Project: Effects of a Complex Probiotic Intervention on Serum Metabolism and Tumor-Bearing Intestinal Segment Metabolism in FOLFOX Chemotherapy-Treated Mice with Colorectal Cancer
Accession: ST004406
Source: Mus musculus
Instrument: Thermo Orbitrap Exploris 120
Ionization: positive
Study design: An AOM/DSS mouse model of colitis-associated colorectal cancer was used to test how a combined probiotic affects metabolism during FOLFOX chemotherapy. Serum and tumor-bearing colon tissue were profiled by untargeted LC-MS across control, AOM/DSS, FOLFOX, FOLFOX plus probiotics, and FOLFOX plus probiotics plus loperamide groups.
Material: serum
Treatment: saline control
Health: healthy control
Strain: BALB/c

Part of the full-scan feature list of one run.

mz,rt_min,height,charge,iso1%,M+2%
74.094,0.20,1.5e5,-,-,-
491.293,0.21,6.0e5,-,-,-
335.022,0.22,1.0e6,-,-,-
74.099,0.22,1.6e5,-,-,-
504.325,0.24,1.7e6,-,-,-
351.018,0.24,5.1e5,-,-,-
708.143,0.25,2.9e6,-,-,-
664.587,0.26,2.7e6,-,-,-
687.574,0.26,2.4e6,-,-,-
601.520,0.26,2.4e6,-,-,-
844.740,0.26,2.2e6,1,59,-
986.760,0.26,2.1e6,-,-,-
910.749,0.26,2.0e6,-,-,-
868.740,0.26,1.9e6,1,61,-
862.748,0.26,1.9e6,-,-,-
892.740,0.26,1.7e6,1,57,-
618.478,0.26,1.6e6,-,-,-
968.770,0.26,1.5e6,-,-,-
864.764,0.26,1.4e6,-,-,-
970.784,0.26,1.4e6,-,-,-
904.760,0.26,1.4e6,-,-,-
930.775,0.26,1.2e6,-,-,-
842.724,0.26,8.8e5,-,-,-
655.315,0.27,2.9e6,-,-,-
383.331,0.27,2.5e6,-,-,-
313.274,0.27,2.5e6,-,-,-
367.336,0.27,2.3e6,1,34,-
988.773,0.27,2.3e6,-,-,-
575.504,0.27,2.2e6,-,-,-
848.771,0.27,2.1e6,1,47,-
1014.788,0.27,1.9e6,-,-,-
383.367,0.27,1.8e6,-,-,-
672.344,0.27,1.4e6,-,-,-
614.482,0.27,6.3e5,-,-,-
397.380,0.28,2.1e6,-,-,-
395.365,0.28,1.7e6,-,-,-
326.254,0.29,2.5e6,-,-,-
72.081,0.29,1.1e6,-,-,-
482.404,0.29,5.3e5,-,-,-
370.280,0.30,9.7e5,-,-,-
